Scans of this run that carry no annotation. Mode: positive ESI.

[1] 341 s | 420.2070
Masse 121.078 Int. 75 / Masse 137.101 Int. 100 / Masse 142.118 Int. 88 / Masse 175.041 Int. 81 / Masse 197.044 Int. 58 / Masse 225.076 Int. 60 / Masse 249.060 Int. 56 / Masse 249.118 Int. 96 / Masse 251.175 Int. 58 / Masse 269.065 Int. 85 / Masse 276.206 Int. 65 / Masse 289.192 Int. 60 / Masse 294.212 Int. 71 / Masse 309.093 Int. 94 / Masse 329.162 Int. 60 / Masse 339.174 Int. 56 / Masse 343.088 Int. 71 / Masse 361.200 Int. 56

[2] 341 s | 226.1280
Masse 98.962 Int. 19 / Masse 115.065 Int. 6 / Masse 117.938 Int. 5 / Masse 170.093 Int. 21 / Masse 170.103 Int. 9 / Masse 171.103 Int. 14 / Masse 182.090 Int. 21 / Masse 182.100 Int. 28 / Masse 183.096 Int. 11 / Masse 183.106 Int. 14 / Masse 183.115 Int. 10 / Masse 195.098 Int. 5 / Masse 196.115 Int. 100 / Masse 197.118 Int. 30 / Masse 199.132 Int. 11 / Masse 210.131 Int. 77 / Masse 211.137 Int. 70 / Masse 212.134 Int. 14

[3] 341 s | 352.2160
Masse 98.060 Int. 47 / Masse 98.076 Int. 37 / Masse 109.032 Int. 100 / Masse 112.119 Int. 44 / Masse 140.974 Int. 46 / Masse 154.080 Int. 64 / Masse 167.096 Int. 40 / Masse 169.107 Int. 57 / Masse 189.086 Int. 46 / Masse 194.113 Int. 40 / Masse 197.106 Int. 36 / Masse 205.020 Int. 39 / Masse 239.156 Int. 34 / Masse 252.168 Int. 74 / Masse 263.173 Int. 54 / Masse 335.221 Int. 47 / Masse 335.276 Int. 46 / Masse 352.220 Int. 98

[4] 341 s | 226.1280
Masse 98.942 Int. 7 / Masse 126.004 Int. 6 / Masse 133.082 Int. 6 / Masse 156.087 Int. 6 / Masse 181.091 Int. 7 / Masse 182.097 Int. 15 / Masse 182.110 Int. 6 / Masse 183.101 Int. 15 / Masse 184.109 Int. 9 / Masse 196.114 Int. 78 / Masse 197.115 Int. 12 / Masse 208.114 Int. 6 / Masse 210.129 Int. 100 / Masse 211.131 Int. 27 / Masse 211.150 Int. 9 / Masse 212.142 Int. 12 / Masse 224.154 Int. 9 / Masse 226.126 Int. 10

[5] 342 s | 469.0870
Masse 149.023 Int. 2 / Masse 149.033 Int. 3 / Masse 189.075 Int. 3 / Masse 193.024 Int. 2 / Masse 193.049 Int. 28 / Masse 226.156 Int. 4 / Masse 237.078 Int. 100 / Masse 238.072 Int. 3 / Masse 246.155 Int. 2 / Masse 259.056 Int. 3 / Masse 277.066 Int. 4 / Masse 321.092 Int. 5 / Masse 334.192 Int. 3

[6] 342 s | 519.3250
Masse 146.057 Int. 33 / Masse 200.059 Int. 37 / Masse 228.171 Int. 37 / Masse 229.096 Int. 30 / Masse 277.209 Int. 47 / Masse 288.124 Int. 41 / Masse 347.087 Int. 47 / Masse 355.176 Int. 50 / Masse 358.203 Int. 49 / Masse 370.925 Int. 32 / Masse 375.200 Int. 30 / Masse 377.214 Int. 34 / Masse 389.113 Int. 44 / Masse 392.190 Int. 30 / Masse 406.306 Int. 43 / Masse 466.753 Int. 30 / Masse 495.733 Int. 46 / Masse 496.940 Int. 100

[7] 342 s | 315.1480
Masse 82.067 Int. 45 / Masse 119.093 Int. 100 / Masse 137.058 Int. 36 / Masse 154.021 Int. 46 / Masse 164.080 Int. 29 / Masse 174.137 Int. 37 / Masse 179.981 Int. 45 / Masse 186.134 Int. 59 / Masse 206.149 Int. 32 / Masse 244.095 Int. 40 / Masse 255.096 Int. 49 / Masse 274.180 Int. 31 / Masse 275.119 Int. 40 / Masse 286.139 Int. 33 / Masse 295.084 Int. 33 / Masse 297.196 Int. 39 / Masse 298.219 Int. 52 / Masse 298.250 Int. 54

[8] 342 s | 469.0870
Masse 107.092 Int. 3 / Masse 149.024 Int. 6 / Masse 193.050 Int. 28 / Masse 219.070 Int. 2 / Masse 237.076 Int. 100 / Masse 238.080 Int. 14 / Masse 259.059 Int. 4 / Masse 369.142 Int. 3 / Masse 371.197 Int. 4 / Masse 434.259 Int. 2 / Masse 446.241 Int. 4

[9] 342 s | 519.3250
Masse 125.036 Int. 45 / Masse 145.106 Int. 50 / Masse 179.026 Int. 74 / Masse 189.070 Int. 43 / Masse 195.114 Int. 69 / Masse 239.097 Int. 83 / Masse 262.101 Int. 66 / Masse 341.733 Int. 48 / Masse 360.216 Int. 74 / Masse 364.122 Int. 72 / Masse 406.219 Int. 55 / Masse 408.257 Int. 43 / Masse 415.124 Int. 100 / Masse 422.231 Int. 47 / Masse 425.213 Int. 60 / Masse 455.188 Int. 79 / Masse 455.329 Int. 72 / Masse 476.272 Int. 52

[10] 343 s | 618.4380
Masse 106.125 Int. 70 / Masse 272.176 Int. 34 / Masse 279.188 Int. 39 / Masse 351.190 Int. 34 / Masse 360.159 Int. 42 / Masse 375.134 Int. 33 / Masse 446.694 Int. 57 / Masse 462.817 Int. 33 / Masse 466.225 Int. 33 / Masse 500.732 Int. 57 / Masse 502.347 Int. 100 / Masse 517.894 Int. 43 / Masse 518.916 Int. 42 / Masse 521.535 Int. 39 / Masse 531.310 Int. 35 / Masse 542.123 Int. 47 / Masse 578.199 Int. 79 / Masse 597.801 Int. 49

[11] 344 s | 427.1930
Masse 97.080 Int. 10 / Masse 107.088 Int. 7 / Masse 112.112 Int. 4 / Masse 137.081 Int. 4 / Masse 157.086 Int. 4 / Masse 171.078 Int. 4 / Masse 238.066 Int. 4 / Masse 240.196 Int. 5 / Masse 267.108 Int. 10 / Masse 270.228 Int. 4 / Masse 271.959 Int. 5 / Masse 309.167 Int. 9 / Masse 343.059 Int. 4 / Masse 345.119 Int. 5 / Masse 398.210 Int. 4 / Masse 409.118 Int. 4 / Masse 409.170 Int. 4 / Masse 427.197 Int. 100

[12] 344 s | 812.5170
Masse 89.061 Int. 11 / Masse 91.074 Int. 13 / Masse 99.089 Int. 8 / Masse 133.088 Int. 100 / Masse 140.077 Int. 13 / Masse 143.109 Int. 10 / Masse 177.116 Int. 36 / Masse 221.142 Int. 15 / Masse 231.160 Int. 20 / Masse 275.178 Int. 12 / Masse 363.251 Int. 13 / Masse 532.350 Int. 9 / Masse 568.861 Int. 15 / Masse 645.399 Int. 10 / Masse 751.501 Int. 9 / Masse 795.490 Int. 88 / Masse 796.492 Int. 43 / Masse 796.523 Int. 24

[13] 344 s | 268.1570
Masse 95.085 Int. 14 / Masse 100.114 Int. 16 / Masse 105.071 Int. 29 / Masse 105.077 Int. 11 / Masse 109.113 Int. 12 / Masse 122.100 Int. 13 / Masse 123.082 Int. 100 / Masse 124.086 Int. 25 / Masse 133.069 Int. 33 / Masse 150.094 Int. 19 / Masse 151.088 Int. 12 / Masse 151.099 Int. 18 / Masse 168.107 Int. 18 / Masse 195.064 Int. 25 / Masse 210.133 Int. 15 / Masse 222.131 Int. 11 / Masse 223.150 Int. 11 / Masse 250.158 Int. 15

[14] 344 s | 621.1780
Masse 147.099 Int. 36 / Masse 151.045 Int. 81 / Masse 160.073 Int. 40 / Masse 244.118 Int. 69 / Masse 255.061 Int. 36 / Masse 290.158 Int. 42 / Masse 318.164 Int. 37 / Masse 319.155 Int. 55 / Masse 367.227 Int. 37 / Masse 378.462 Int. 42 / Masse 394.768 Int. 63 / Masse 428.071 Int. 48 / Masse 430.711 Int. 39 / Masse 439.222 Int. 39 / Masse 461.245 Int. 39 / Masse 481.301 Int. 70 / Masse 583.747 Int. 96 / Masse 598.311 Int. 100

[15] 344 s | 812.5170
Masse 89.061 Int. 13 / Masse 133.084 Int. 45 / Masse 133.097 Int. 9 / Masse 175.098 Int. 10 / Masse 177.107 Int. 13 / Masse 177.115 Int. 16 / Masse 187.134 Int. 9 / Masse 221.139 Int. 19 / Masse 231.157 Int. 9 / Masse 265.164 Int. 27 / Masse 275.186 Int. 13 / Masse 585.250 Int. 9 / Masse 637.617 Int. 12 / Masse 686.450 Int. 8 / Masse 767.189 Int. 8 / Masse 795.498 Int. 100 / Masse 796.493 Int. 39 / Masse 796.519 Int. 40

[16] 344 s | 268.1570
Masse 105.070 Int. 54 / Masse 107.087 Int. 12 / Masse 121.991 Int. 12 / Masse 123.079 Int. 100 / Masse 123.088 Int. 20 / Masse 133.065 Int. 19 / Masse 151.072 Int. 27 / Masse 151.080 Int. 60 / Masse 169.086 Int. 10 / Masse 179.087 Int. 10 / Masse 186.069 Int. 14 / Masse 205.093 Int. 9 / Masse 207.112 Int. 14 / Masse 223.147 Int. 12 / Masse 238.144 Int. 10 / Masse 241.180 Int. 13 / Masse 250.162 Int. 58 / Masse 251.162 Int. 16

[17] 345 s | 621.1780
Masse 89.066 Int. 41 / Masse 171.098 Int. 32 / Masse 180.044 Int. 29 / Masse 207.070 Int. 29 / Masse 342.104 Int. 32 / Masse 362.959 Int. 43 / Masse 381.664 Int. 46 / Masse 407.292 Int. 32 / Masse 428.707 Int. 29 / Masse 464.271 Int. 29 / Masse 483.862 Int. 41 / Masse 490.359 Int. 40 / Masse 505.232 Int. 100 / Masse 516.769 Int. 29 / Masse 549.406 Int. 62 / Masse 590.306 Int. 44 / Masse 603.294 Int. 47 / Masse 603.342 Int. 51

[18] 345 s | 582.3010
Masse 556.392 Int. 100

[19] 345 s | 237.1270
Masse 107.068 Int. 33 / Masse 108.067 Int. 25 / Masse 109.076 Int. 100 / Masse 110.098 Int. 12 / Masse 121.076 Int. 84 / Masse 135.087 Int. 26 / Masse 135.096 Int. 28 / Masse 149.111 Int. 33 / Masse 164.147 Int. 16 / Masse 182.093 Int. 13 / Masse 191.150 Int. 33 / Masse 191.162 Int. 26 / Masse 192.137 Int. 11 / Masse 195.110 Int. 24 / Masse 209.121 Int. 16 / Masse 219.151 Int. 30 / Masse 222.127 Int. 13 / Masse 223.136 Int. 40

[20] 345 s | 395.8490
Masse 131.161 Int. 45 / Masse 140.068 Int. 33 / Masse 150.030 Int. 41 / Masse 180.142 Int. 29 / Masse 199.054 Int. 33 / Masse 207.115 Int. 100 / Masse 216.992 Int. 27 / Masse 255.130 Int. 37 / Masse 261.133 Int. 34 / Masse 262.122 Int. 33 / Masse 265.160 Int. 51 / Masse 266.203 Int. 36 / Masse 281.315 Int. 38 / Masse 289.184 Int. 32 / Masse 317.200 Int. 36 / Masse 321.172 Int. 42 / Masse 347.099 Int. 29 / Masse 358.025 Int. 32

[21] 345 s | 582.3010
Masse 565.335 Int. 100

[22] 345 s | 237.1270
Masse 107.060 Int. 22 / Masse 108.068 Int. 35 / Masse 108.077 Int. 20 / Masse 109.077 Int. 100 / Masse 110.097 Int. 16 / Masse 119.087 Int. 13 / Masse 121.076 Int. 48 / Masse 121.087 Int. 15 / Masse 133.077 Int. 16 / Masse 135.091 Int. 60 / Masse 149.106 Int. 34 / Masse 149.116 Int. 15 / Masse 191.152 Int. 20 / Masse 191.162 Int. 19 / Masse 208.111 Int. 21 / Masse 219.153 Int. 52 / Masse 222.130 Int. 23 / Masse 223.142 Int. 15

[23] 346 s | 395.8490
Masse 84.053 Int. 82 / Masse 147.116 Int. 43 / Masse 150.000 Int. 45 / Masse 159.090 Int. 52 / Masse 167.029 Int. 41 / Masse 174.130 Int. 100 / Masse 219.070 Int. 39 / Masse 221.013 Int. 43 / Masse 223.067 Int. 45 / Masse 223.099 Int. 71 / Masse 239.111 Int. 84 / Masse 257.120 Int. 79 / Masse 280.193 Int. 43 / Masse 286.151 Int. 55 / Masse 313.120 Int. 50 / Masse 324.754 Int. 59 / Masse 336.233 Int. 45 / Masse 355.204 Int. 52

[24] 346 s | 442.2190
Masse 87.033 Int. 73 / Masse 126.137 Int. 73 / Masse 133.068 Int. 96 / Masse 188.073 Int. 69 / Masse 241.082 Int. 100 / Masse 247.092 Int. 100 / Masse 271.128 Int. 76 / Masse 305.067 Int. 89 / Masse 310.145 Int. 64 / Masse 331.073 Int. 69 / Masse 388.195 Int. 96

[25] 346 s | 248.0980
Masse 77.043 Int. 7 / Masse 83.083 Int. 6 / Masse 105.034 Int. 21 / Masse 105.039 Int. 8 / Masse 120.085 Int. 5 / Masse 121.027 Int. 12 / Masse 121.035 Int. 10 / Masse 123.045 Int. 19 / Masse 123.114 Int. 7 / Masse 124.046 Int. 6 / Masse 137.062 Int. 5 / Masse 148.040 Int. 6 / Masse 149.023 Int. 100 / Masse 166.052 Int. 74 / Masse 167.053 Int. 9 / Masse 174.028 Int. 6 / Masse 205.093 Int. 9 / Masse 232.116 Int. 14

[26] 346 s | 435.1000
Masse 149.025 Int. 18 / Masse 150.028 Int. 2 / Masse 171.007 Int. 11 / Masse 207.066 Int. 33 / Masse 229.048 Int. 100 / Masse 229.076 Int. 4 / Masse 230.049 Int. 6 / Masse 230.064 Int. 3 / Masse 363.133 Int. 2

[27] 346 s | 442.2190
Masse 143.046 Int. 47 / Masse 157.004 Int. 47 / Masse 216.102 Int. 50 / Masse 269.226 Int. 100 / Masse 278.138 Int. 47 / Masse 280.234 Int. 56 / Masse 301.148 Int. 77 / Masse 419.327 Int. 55

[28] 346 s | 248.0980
Masse 78.039 Int. 5 / Masse 79.057 Int. 22 / Masse 79.064 Int. 18 / Masse 91.052 Int. 8 / Masse 105.033 Int. 10 / Masse 105.071 Int. 11 / Masse 121.031 Int. 7 / Masse 123.016 Int. 6 / Masse 123.040 Int. 7 / Masse 123.047 Int. 22 / Masse 129.077 Int. 6 / Masse 149.025 Int. 100 / Masse 150.025 Int. 15 / Masse 166.048 Int. 54 / Masse 167.039 Int. 5 / Masse 167.063 Int. 8 / Masse 202.079 Int. 7 / Masse 203.094 Int. 7

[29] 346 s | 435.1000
Masse 149.025 Int. 14 / Masse 171.009 Int. 11 / Masse 207.066 Int. 29 / Masse 208.071 Int. 4 / Masse 229.048 Int. 100 / Masse 229.072 Int. 3 / Masse 230.052 Int. 9

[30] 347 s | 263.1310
Masse 81.073 Int. 77 / Masse 93.073 Int. 57 / Masse 94.079 Int. 45 / Masse 105.073 Int. 59 / Masse 119.087 Int. 100 / Masse 121.067 Int. 44 / Masse 122.042 Int. 48 / Masse 134.110 Int. 58 / Masse 147.120 Int. 47 / Masse 151.081 Int. 42 / Masse 157.105 Int. 72 / Masse 181.060 Int. 63 / Masse 187.153 Int. 47 / Masse 203.139 Int. 68 / Masse 222.045 Int. 53 / Masse 244.100 Int. 55 / Masse 245.128 Int. 45 / Masse 248.157 Int. 43

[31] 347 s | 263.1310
Masse 81.070 Int. 38 / Masse 94.068 Int. 32 / Masse 96.940 Int. 36 / Masse 97.103 Int. 31 / Masse 107.091 Int. 100 / Masse 111.070 Int. 31 / Masse 113.986 Int. 45 / Masse 119.088 Int. 50 / Masse 128.065 Int. 36 / Masse 135.956 Int. 32 / Masse 181.012 Int. 41 / Masse 187.146 Int. 52 / Masse 188.128 Int. 36 / Masse 194.106 Int. 60 / Masse 200.146 Int. 34 / Masse 205.112 Int. 67 / Masse 245.198 Int. 62 / Masse 246.140 Int. 32

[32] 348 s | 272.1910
Masse 100.076 Int. 100 / Masse 101.085 Int. 2 / Masse 121.106 Int. 5 / Masse 134.096 Int. 2 / Masse 144.079 Int. 2 / Masse 157.076 Int. 2 / Masse 160.095 Int. 28 / Masse 160.105 Int. 28 / Masse 161.106 Int. 4 / Masse 184.112 Int. 4 / Masse 185.121 Int. 3 / Masse 198.124 Int. 5 / Masse 220.115 Int. 2 / Masse 221.122 Int. 2 / Masse 230.134 Int. 3 / Masse 254.186 Int. 5 / Masse 254.195 Int. 5 / Masse 258.076 Int. 3

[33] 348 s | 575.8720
Masse 183.073 Int. 57 / Masse 187.133 Int. 66 / Masse 280.069 Int. 59 / Masse 335.087 Int. 57 / Masse 335.154 Int. 64 / Masse 358.228 Int. 64 / Masse 376.128 Int. 55 / Masse 388.016 Int. 59 / Masse 401.279 Int. 100 / Masse 409.197 Int. 68 / Masse 411.825 Int. 61 / Masse 444.734 Int. 57 / Masse 457.253 Int. 57 / Masse 528.687 Int. 98 / Masse 531.158 Int. 93 / Masse 531.364 Int. 80 / Masse 533.282 Int. 84 / Masse 566.724 Int. 84

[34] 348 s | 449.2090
Masse 103.037 Int. 31 / Masse 130.058 Int. 76 / Masse 150.043 Int. 100 / Masse 189.039 Int. 52 / Masse 195.101 Int. 31 / Masse 207.075 Int. 70 / Masse 211.174 Int. 34 / Masse 214.208 Int. 34 / Masse 251.076 Int. 47 / Masse 274.190 Int. 40 / Masse 317.081 Int. 40 / Masse 319.203 Int. 34 / Masse 323.242 Int. 34 / Masse 334.203 Int. 41 / Masse 373.194 Int. 41 / Masse 381.204 Int. 36 / Masse 386.290 Int. 41 / Masse 408.156 Int. 37

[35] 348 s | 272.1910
Masse 83.084 Int. 4 / Masse 100.072 Int. 35 / Masse 100.077 Int. 100 / Masse 101.088 Int. 4 / Masse 149.071 Int. 3 / Masse 155.005 Int. 3 / Masse 157.100 Int. 3 / Masse 160.097 Int. 28 / Masse 160.108 Int. 10 / Masse 175.117 Int. 3 / Masse 198.125 Int. 4 / Masse 200.119 Int. 3 / Masse 204.143 Int. 4 / Masse 213.927 Int. 4 / Masse 225.108 Int. 3 / Masse 229.163 Int. 3 / Masse 254.192 Int. 22 / Masse 255.197 Int. 5

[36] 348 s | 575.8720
Masse 95.092 Int. 99 / Masse 210.147 Int. 53 / Masse 265.996 Int. 73 / Masse 277.146 Int. 40 / Masse 277.965 Int. 38 / Masse 292.117 Int. 48 / Masse 295.175 Int. 38 / Masse 309.085 Int. 42 / Masse 310.263 Int. 48 / Masse 324.169 Int. 49 / Masse 331.041 Int. 37 / Masse 336.742 Int. 64 / Masse 444.260 Int. 74 / Masse 453.143 Int. 40 / Masse 466.216 Int. 58 / Masse 522.087 Int. 41 / Masse 558.165 Int. 44 / Masse 559.357 Int. 100

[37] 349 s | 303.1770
Masse 121.041 Int. 11 / Masse 139.050 Int. 16 / Masse 139.058 Int. 3 / Masse 149.022 Int. 6 / Masse 221.129 Int. 100 / Masse 222.136 Int. 9 / Masse 222.149 Int. 6 / Masse 259.224 Int. 3 / Masse 286.259 Int. 4

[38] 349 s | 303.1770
Masse 95.061 Int. 4 / Masse 121.040 Int. 5 / Masse 121.047 Int. 3 / Masse 139.051 Int. 22 / Masse 149.019 Int. 4 / Masse 149.028 Int. 8 / Masse 221.129 Int. 100 / Masse 222.132 Int. 11 / Masse 222.145 Int. 5 / Masse 222.154 Int. 5 / Masse 259.231 Int. 4 / Masse 264.916 Int. 2

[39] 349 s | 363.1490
Masse 71.081 Int. 47 / Masse 79.052 Int. 53 / Masse 134.097 Int. 59 / Masse 153.058 Int. 70 / Masse 175.055 Int. 57 / Masse 175.996 Int. 49 / Masse 198.158 Int. 47 / Masse 201.137 Int. 100 / Masse 205.098 Int. 62 / Masse 215.067 Int. 49 / Masse 215.110 Int. 51 / Masse 220.765 Int. 51 / Masse 260.066 Int. 49 / Masse 263.031 Int. 62 / Masse 279.180 Int. 62 / Masse 281.102 Int. 74 / Masse 289.166 Int. 70 / Masse 346.242 Int. 47

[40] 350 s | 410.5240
Masse 81.075 Int. 37 / Masse 124.099 Int. 75 / Masse 133.089 Int. 83 / Masse 137.096 Int. 46 / Masse 157.098 Int. 66 / Masse 215.125 Int. 38 / Masse 236.154 Int. 100 / Masse 237.081 Int. 38 / Masse 241.166 Int. 46 / Masse 252.091 Int. 38 / Masse 253.120 Int. 51 / Masse 275.138 Int. 66 / Masse 280.216 Int. 43 / Masse 292.179 Int. 37 / Masse 347.193 Int. 37 / Masse 350.254 Int. 37 / Masse 388.060 Int. 57 / Masse 406.741 Int. 54

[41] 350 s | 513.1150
Masse 83.090 Int. 3 / Masse 149.026 Int. 6 / Masse 211.100 Int. 6 / Masse 263.132 Int. 9 / Masse 265.133 Int. 6 / Masse 271.112 Int. 4 / Masse 277.074 Int. 5 / Masse 303.078 Int. 4 / Masse 321.092 Int. 8 / Masse 348.118 Int. 3 / Masse 350.264 Int. 3 / Masse 365.123 Int. 100 / Masse 366.124 Int. 20 / Masse 366.144 Int. 3 / Masse 367.226 Int. 9 / Masse 392.199 Int. 3 / Masse 469.168 Int. 3 / Masse 496.280 Int. 6

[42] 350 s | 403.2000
Masse 121.104 Int. 20 / Masse 176.145 Int. 15 / Masse 204.073 Int. 17 / Masse 215.110 Int. 16 / Masse 222.126 Int. 20 / Masse 229.094 Int. 21 / Masse 229.129 Int. 21 / Masse 244.017 Int. 15 / Masse 273.174 Int. 100 / Masse 273.185 Int. 40 / Masse 287.153 Int. 24 / Masse 288.165 Int. 62 / Masse 300.163 Int. 30 / Masse 327.172 Int. 17 / Masse 331.226 Int. 22 / Masse 334.951 Int. 17 / Masse 345.188 Int. 62 / Masse 360.295 Int. 16

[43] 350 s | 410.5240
Masse 91.058 Int. 60 / Masse 112.119 Int. 100 / Masse 116.069 Int. 37 / Masse 140.076 Int. 51 / Masse 148.059 Int. 37 / Masse 149.109 Int. 37 / Masse 161.138 Int. 43 / Masse 224.126 Int. 36 / Masse 227.028 Int. 40 / Masse 238.107 Int. 36 / Masse 247.150 Int. 42 / Masse 248.142 Int. 37 / Masse 268.127 Int. 45 / Masse 284.145 Int. 45 / Masse 311.090 Int. 69 / Masse 312.059 Int. 36 / Masse 374.224 Int. 36 / Masse 393.309 Int. 36

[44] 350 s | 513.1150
Masse 99.042 Int. 7 / Masse 140.077 Int. 8 / Masse 143.105 Int. 10 / Masse 155.137 Int. 11 / Masse 205.114 Int. 9 / Masse 215.137 Int. 6 / Masse 236.164 Int. 6 / Masse 236.184 Int. 6 / Masse 237.075 Int. 14 / Masse 264.193 Int. 6 / Masse 266.219 Int. 7 / Masse 311.245 Int. 6 / Masse 346.926 Int. 7 / Masse 354.232 Int. 6 / Masse 362.651 Int. 13 / Masse 365.121 Int. 100 / Masse 366.124 Int. 16 / Masse 485.298 Int. 6

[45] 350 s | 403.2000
Masse 144.075 Int. 20 / Masse 173.078 Int. 9 / Masse 205.170 Int. 12 / Masse 229.082 Int. 9 / Masse 238.188 Int. 17 / Masse 273.162 Int. 14 / Masse 273.172 Int. 25 / Masse 274.167 Int. 14 / Masse 280.201 Int. 11 / Masse 287.147 Int. 37 / Masse 300.109 Int. 16 / Masse 329.204 Int. 12 / Masse 331.186 Int. 10 / Masse 334.356 Int. 15 / Masse 345.189 Int. 100 / Masse 362.128 Int. 10 / Masse 362.148 Int. 10 / Masse 385.151 Int. 10

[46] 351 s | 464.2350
Masse 83.087 Int. 51 / Masse 117.072 Int. 33 / Masse 127.076 Int. 35 / Masse 133.087 Int. 33 / Masse 147.086 Int. 37 / Masse 155.093 Int. 44 / Masse 156.105 Int. 36 / Masse 176.090 Int. 32 / Masse 202.143 Int. 51 / Masse 207.065 Int. 32 / Masse 223.113 Int. 83 / Masse 264.166 Int. 41 / Masse 268.234 Int. 47 / Masse 291.137 Int. 100 / Masse 336.218 Int. 40 / Masse 381.193 Int. 44 / Masse 435.235 Int. 36 / Masse 447.288 Int. 35

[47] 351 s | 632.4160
Masse 140.077 Int. 38 / Masse 195.043 Int. 23 / Masse 209.091 Int. 22 / Masse 209.162 Int. 42 / Masse 241.070 Int. 31 / Masse 244.157 Int. 33 / Masse 363.109 Int. 24 / Masse 406.995 Int. 31 / Masse 469.434 Int. 100 / Masse 472.244 Int. 25 / Masse 520.754 Int. 44 / Masse 571.311 Int. 39 / Masse 583.226 Int. 47 / Masse 584.224 Int. 29 / Masse 589.364 Int. 42 / Masse 606.455 Int. 35 / Masse 614.316 Int. 32 / Masse 623.505 Int. 25

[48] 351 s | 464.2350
Masse 233.078 Int. 78 / Masse 320.997 Int. 100 / Masse 335.247 Int. 100 / Masse 349.182 Int. 67 / Masse 378.724 Int. 86 / Masse 379.174 Int. 70 / Masse 395.879 Int. 70 / Masse 421.219 Int. 86 / Masse 448.285 Int. 72

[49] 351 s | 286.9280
Masse 63.001 Int. 11 / Masse 64.996 Int. 20 / Masse 98.982 Int. 94 / Masse 98.989 Int. 87 / Masse 100.992 Int. 8 / Masse 120.046 Int. 8 / Masse 121.070 Int. 8 / Masse 124.995 Int. 16 / Masse 125.005 Int. 37 / Masse 133.097 Int. 7 / Masse 160.967 Int. 14 / Masse 197.136 Int. 8 / Masse 214.157 Int. 9 / Masse 217.193 Int. 14 / Masse 230.106 Int. 11 / Masse 255.120 Int. 14 / Masse 268.204 Int. 12 / Masse 270.222 Int. 100

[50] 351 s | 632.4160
Masse 102.061 Int. 47 / Masse 225.081 Int. 38 / Masse 256.162 Int. 51 / Masse 287.142 Int. 36 / Masse 335.134 Int. 39 / Masse 364.143 Int. 54 / Masse 415.004 Int. 32 / Masse 429.056 Int. 29 / Masse 447.672 Int. 46 / Masse 470.772 Int. 100 / Masse 478.139 Int. 31 / Masse 481.294 Int. 44 / Masse 505.533 Int. 32 / Masse 563.952 Int. 49 / Masse 574.237 Int. 29 / Masse 589.412 Int. 32 / Masse 592.771 Int. 31 / Masse 615.113 Int. 32

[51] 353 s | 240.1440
Masse 182.096 Int. 3 / Masse 184.124 Int. 3 / Masse 196.114 Int. 4 / Masse 197.116 Int. 4 / Masse 197.129 Int. 5 / Masse 210.128 Int. 100 / Masse 211.130 Int. 16 / Masse 211.146 Int. 4 / Masse 224.144 Int. 17 / Masse 224.155 Int. 5 / Masse 225.150 Int. 25

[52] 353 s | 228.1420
Masse 158.094 Int. 2 / Masse 168.085 Int. 3 / Masse 170.098 Int. 3 / Masse 171.104 Int. 6 / Masse 172.111 Int. 2 / Masse 184.113 Int. 24 / Masse 185.118 Int. 12 / Masse 185.129 Int. 5 / Masse 186.120 Int. 2 / Masse 186.133 Int. 3 / Masse 198.129 Int. 27 / Masse 199.136 Int. 100 / Masse 200.138 Int. 13 / Masse 213.153 Int. 42 / Masse 214.158 Int. 3

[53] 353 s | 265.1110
Masse 91.062 Int. 44 / Masse 97.104 Int. 24 / Masse 105.071 Int. 37 / Masse 121.031 Int. 88 / Masse 138.992 Int. 26 / Masse 149.026 Int. 100 / Masse 150.022 Int. 29 / Masse 161.084 Int. 55 / Masse 173.140 Int. 68 / Masse 182.084 Int. 27 / Masse 183.105 Int. 25 / Masse 191.077 Int. 32 / Masse 207.068 Int. 35 / Masse 221.138 Int. 66 / Masse 223.135 Int. 55 / Masse 237.144 Int. 35 / Masse 250.130 Int. 31 / Masse 250.138 Int. 41

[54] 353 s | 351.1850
Masse 137.022 Int. 26 / Masse 223.131 Int. 36 / Masse 250.916 Int. 43 / Masse 254.117 Int. 32 / Masse 275.157 Int. 27 / Masse 277.150 Int. 84 / Masse 277.158 Int. 29 / Masse 288.193 Int. 32 / Masse 291.207 Int. 27 / Masse 292.179 Int. 100 / Masse 293.172 Int. 49 / Masse 293.199 Int. 29 / Masse 305.230 Int. 38 / Masse 310.141 Int. 27 / Masse 310.162 Int. 29 / Masse 311.117 Int. 28 / Masse 333.194 Int. 94 / Masse 335.182 Int. 36

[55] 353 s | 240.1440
Masse 196.115 Int. 13 / Masse 197.126 Int. 6 / Masse 210.128 Int. 100 / Masse 211.125 Int. 5 / Masse 211.139 Int. 17 / Masse 224.141 Int. 10 / Masse 224.152 Int. 9 / Masse 225.152 Int. 33 / Masse 238.153 Int. 4

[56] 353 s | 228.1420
Masse 100.957 Int. 2 / Masse 157.089 Int. 3 / Masse 158.096 Int. 2 / Masse 170.102 Int. 3 / Masse 171.106 Int. 3 / Masse 171.113 Int. 2 / Masse 172.112 Int. 3 / Masse 184.100 Int. 3 / Masse 184.111 Int. 14 / Masse 185.121 Int. 18 / Masse 186.134 Int. 2 / Masse 198.129 Int. 20 / Masse 199.137 Int. 100 / Masse 200.138 Int. 9 / Masse 213.151 Int. 30 / Masse 213.163 Int. 10 / Masse 214.158 Int. 7

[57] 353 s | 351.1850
Masse 140.107 Int. 34 / Masse 162.888 Int. 61 / Masse 163.155 Int. 35 / Masse 170.950 Int. 35 / Masse 189.141 Int. 62 / Masse 204.903 Int. 32 / Masse 213.077 Int. 44 / Masse 235.127 Int. 45 / Masse 250.112 Int. 78 / Masse 270.179 Int. 38 / Masse 278.158 Int. 100 / Masse 288.167 Int. 84 / Masse 288.252 Int. 32 / Masse 291.208 Int. 32 / Masse 293.843 Int. 35 / Masse 307.144 Int. 51 / Masse 308.201 Int. 41 / Masse 321.017 Int. 34

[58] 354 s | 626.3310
Masse 137.064 Int. 100 / Masse 185.132 Int. 89 / Masse 344.048 Int. 91 / Masse 399.207 Int. 75 / Masse 404.790 Int. 57 / Masse 424.716 Int. 86 / Masse 456.270 Int. 77 / Masse 487.119 Int. 55 / Masse 502.206 Int. 57 / Masse 514.361 Int. 59 / Masse 528.132 Int. 68 / Masse 569.312 Int. 55 / Masse 570.818 Int. 89 / Masse 583.306 Int. 86 / Masse 585.297 Int. 77 / Masse 591.353 Int. 84 / Masse 597.370 Int. 66 / Masse 608.352 Int. 77

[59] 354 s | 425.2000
Masse 99.081 Int. 64 / Masse 113.115 Int. 57 / Masse 159.066 Int. 49 / Masse 197.138 Int. 75 / Masse 208.077 Int. 53 / Masse 211.040 Int. 64 / Masse 220.120 Int. 68 / Masse 255.803 Int. 66 / Masse 259.210 Int. 53 / Masse 283.211 Int. 91 / Masse 284.138 Int. 53 / Masse 307.175 Int. 70 / Masse 338.046 Int. 83 / Masse 342.240 Int. 49 / Masse 379.179 Int. 57 / Masse 380.240 Int. 64 / Masse 397.990 Int. 100 / Masse 409.214 Int. 64

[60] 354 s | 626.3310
Masse 228.130 Int. 100 / Masse 249.130 Int. 56 / Masse 267.082 Int. 54 / Masse 267.117 Int. 60 / Masse 341.097 Int. 54 / Masse 343.072 Int. 56 / Masse 363.052 Int. 60 / Masse 366.156 Int. 44 / Masse 368.070 Int. 50 / Masse 445.256 Int. 72 / Masse 446.134 Int. 92 / Masse 568.859 Int. 52 / Masse 576.412 Int. 74 / Masse 583.170 Int. 58 / Masse 583.295 Int. 54 / Masse 604.251 Int. 48 / Masse 606.725 Int. 58 / Masse 612.718 Int. 52

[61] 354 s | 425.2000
Masse 105.039 Int. 33 / Masse 196.171 Int. 75 / Masse 207.826 Int. 38 / Masse 210.901 Int. 36 / Masse 211.185 Int. 62 / Masse 220.183 Int. 33 / Masse 238.220 Int. 50 / Masse 258.098 Int. 39 / Masse 261.080 Int. 38 / Masse 273.045 Int. 70 / Masse 316.082 Int. 34 / Masse 323.074 Int. 37 / Masse 330.180 Int. 46 / Masse 338.837 Int. 39 / Masse 354.090 Int. 43 / Masse 385.104 Int. 96 / Masse 408.274 Int. 59 / Masse 425.203 Int. 100

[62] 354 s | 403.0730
Masse 149.024 Int. 36 / Masse 149.032 Int. 43 / Masse 171.068 Int. 10 / Masse 195.105 Int. 13 / Masse 207.056 Int. 22 / Masse 207.067 Int. 34 / Masse 207.078 Int. 12 / Masse 208.065 Int. 17 / Masse 229.048 Int. 100 / Masse 230.107 Int. 10 / Masse 255.154 Int. 10 / Masse 271.153 Int. 13 / Masse 281.181 Int. 12 / Masse 287.147 Int. 13 / Masse 309.692 Int. 10 / Masse 331.228 Int. 11 / Masse 345.188 Int. 27 / Masse 359.235 Int. 11

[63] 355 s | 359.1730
Masse 93.075 Int. 57 / Masse 107.040 Int. 26 / Masse 199.091 Int. 44 / Masse 224.119 Int. 27 / Masse 229.104 Int. 40 / Masse 244.110 Int. 28 / Masse 252.271 Int. 44 / Masse 259.175 Int. 37 / Masse 273.156 Int. 43 / Masse 278.214 Int. 29 / Masse 281.073 Int. 29 / Masse 299.187 Int. 44 / Masse 300.162 Int. 52 / Masse 310.109 Int. 45 / Masse 313.230 Int. 34 / Masse 319.202 Int. 100 / Masse 321.119 Int. 37 / Masse 342.241 Int. 49

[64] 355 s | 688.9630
Masse 202.066 Int. 4 / Masse 249.135 Int. 3 / Masse 301.095 Int. 3 / Masse 336.133 Int. 4 / Masse 341.168 Int. 3 / Masse 349.181 Int. 3 / Masse 445.172 Int. 3 / Masse 453.078 Int. 6 / Masse 454.279 Int. 8 / Masse 511.385 Int. 4 / Masse 571.805 Int. 9 / Masse 575.264 Int. 4 / Masse 609.213 Int. 4 / Masse 635.376 Int. 4 / Masse 640.743 Int. 7 / Masse 643.231 Int. 4 / Masse 675.860 Int. 4 / Masse 688.969 Int. 100

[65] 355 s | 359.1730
Masse 97.064 Int. 46 / Masse 108.056 Int. 54 / Masse 139.017 Int. 31 / Masse 154.013 Int. 31 / Masse 161.127 Int. 31 / Masse 168.135 Int. 43 / Masse 198.083 Int. 32 / Masse 201.923 Int. 44 / Masse 223.939 Int. 32 / Masse 227.053 Int. 35 / Masse 229.101 Int. 40 / Masse 238.215 Int. 36 / Masse 268.146 Int. 37 / Masse 279.198 Int. 33 / Masse 291.120 Int. 31 / Masse 299.185 Int. 100 / Masse 321.175 Int. 41 / Masse 341.104 Int. 36

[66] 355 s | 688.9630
Masse 99.044 Int. 35 / Masse 251.117 Int. 27 / Masse 280.137 Int. 37 / Masse 281.175 Int. 31 / Masse 323.115 Int. 31 / Masse 373.132 Int. 33 / Masse 374.198 Int. 100 / Masse 389.125 Int. 41 / Masse 405.040 Int. 35 / Masse 424.954 Int. 33 / Masse 433.320 Int. 72 / Masse 460.960 Int. 48 / Masse 513.228 Int. 37 / Masse 513.290 Int. 34 / Masse 537.364 Int. 40 / Masse 578.239 Int. 28 / Masse 654.305 Int. 35 / Masse 680.556 Int. 47

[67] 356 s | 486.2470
Masse 127.076 Int. 57 / Masse 216.015 Int. 39 / Masse 225.953 Int. 33 / Masse 229.098 Int. 33 / Masse 359.078 Int. 42 / Masse 380.063 Int. 35 / Masse 382.017 Int. 58 / Masse 400.035 Int. 61 / Masse 400.216 Int. 42 / Masse 404.014 Int. 36 / Masse 405.025 Int. 40 / Masse 423.191 Int. 51 / Masse 424.127 Int. 46 / Masse 447.702 Int. 50 / Masse 456.232 Int. 35 / Masse 464.258 Int. 33 / Masse 466.247 Int. 100 / Masse 472.664 Int. 39

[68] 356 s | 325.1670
Masse 113.026 Int. 6 / Masse 113.035 Int. 3 / Masse 122.992 Int. 3 / Masse 137.061 Int. 4 / Masse 190.080 Int. 2 / Masse 198.109 Int. 4 / Masse 207.099 Int. 2 / Masse 216.109 Int. 2 / Masse 225.107 Int. 100 / Masse 226.099 Int. 2 / Masse 226.106 Int. 6 / Masse 226.116 Int. 4 / Masse 239.097 Int. 2 / Masse 243.117 Int. 19 / Masse 244.120 Int. 4 / Masse 260.155 Int. 2 / Masse 285.097 Int. 3 / Masse 285.115 Int. 3

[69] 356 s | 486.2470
Masse 133.088 Int. 39 / Masse 239.163 Int. 58 / Masse 260.217 Int. 38 / Masse 268.212 Int. 38 / Masse 275.015 Int. 42 / Masse 279.064 Int. 35 / Masse 284.870 Int. 62 / Masse 351.208 Int. 51 / Masse 356.148 Int. 80 / Masse 392.120 Int. 56 / Masse 406.184 Int. 37 / Masse 408.487 Int. 100 / Masse 412.145 Int. 38 / Masse 420.723 Int. 38 / Masse 421.216 Int. 37 / Masse 425.034 Int. 48 / Masse 428.148 Int. 44 / Masse 451.075 Int. 45

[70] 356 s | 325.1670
Masse 95.088 Int. 2 / Masse 113.020 Int. 28 / Masse 163.109 Int. 4 / Masse 166.124 Int. 2 / Masse 169.103 Int. 3 / Masse 219.180 Int. 5 / Masse 225.104 Int. 100 / Masse 225.114 Int. 49 / Masse 226.111 Int. 15 / Masse 239.098 Int. 10 / Masse 239.890 Int. 3 / Masse 243.120 Int. 36 / Masse 250.104 Int. 3 / Masse 264.134 Int. 4 / Masse 266.139 Int. 2 / Masse 284.163 Int. 3 / Masse 306.697 Int. 2 / Masse 307.193 Int. 4

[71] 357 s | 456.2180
Masse 73.028 Int. 30 / Masse 95.089 Int. 29 / Masse 131.061 Int. 39 / Masse 171.124 Int. 31 / Masse 238.184 Int. 30 / Masse 273.142 Int. 31 / Masse 281.198 Int. 100 / Masse 285.121 Int. 32 / Masse 302.087 Int. 31 / Masse 315.212 Int. 62 / Masse 341.241 Int. 33 / Masse 344.211 Int. 38 / Masse 370.111 Int. 32 / Masse 388.820 Int. 31 / Masse 417.218 Int. 30 / Masse 425.247 Int. 54 / Masse 438.201 Int. 30 / Masse 456.212 Int. 46

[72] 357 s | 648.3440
Masse 322.089 Int. 66 / Masse 393.879 Int. 54 / Masse 395.177 Int. 56 / Masse 444.235 Int. 100 / Masse 458.170 Int. 80 / Masse 486.766 Int. 52 / Masse 525.777 Int. 58 / Masse 537.268 Int. 64 / Masse 541.738 Int. 68 / Masse 542.091 Int. 52 / Masse 579.290 Int. 82 / Masse 607.225 Int. 84 / Masse 644.044 Int. 66

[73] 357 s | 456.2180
Masse 119.084 Int. 19 / Masse 135.120 Int. 15 / Masse 147.082 Int. 18 / Masse 149.020 Int. 15 / Masse 203.146 Int. 29 / Masse 211.014 Int. 47 / Masse 215.076 Int. 23 / Masse 240.087 Int. 18 / Masse 273.155 Int. 18 / Masse 307.030 Int. 16 / Masse 326.700 Int. 100 / Masse 330.202 Int. 14 / Masse 334.957 Int. 16 / Masse 337.117 Int. 18 / Masse 340.122 Int. 16 / Masse 375.239 Int. 27 / Masse 380.099 Int. 21 / Masse 439.201 Int. 16

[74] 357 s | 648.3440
Masse 164.053 Int. 96 / Masse 248.959 Int. 56 / Masse 275.119 Int. 100 / Masse 285.145 Int. 100 / Masse 292.167 Int. 50 / Masse 324.209 Int. 56 / Masse 371.776 Int. 57 / Masse 410.192 Int. 50 / Masse 438.115 Int. 52 / Masse 466.742 Int. 54 / Masse 519.178 Int. 100 / Masse 584.340 Int. 76 / Masse 607.020 Int. 94 / Masse 607.219 Int. 76 / Masse 630.349 Int. 50 / Masse 639.265 Int. 50

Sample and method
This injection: run type: blank
Dataset: CoverCrop RootExudates LCMS/MS DDA
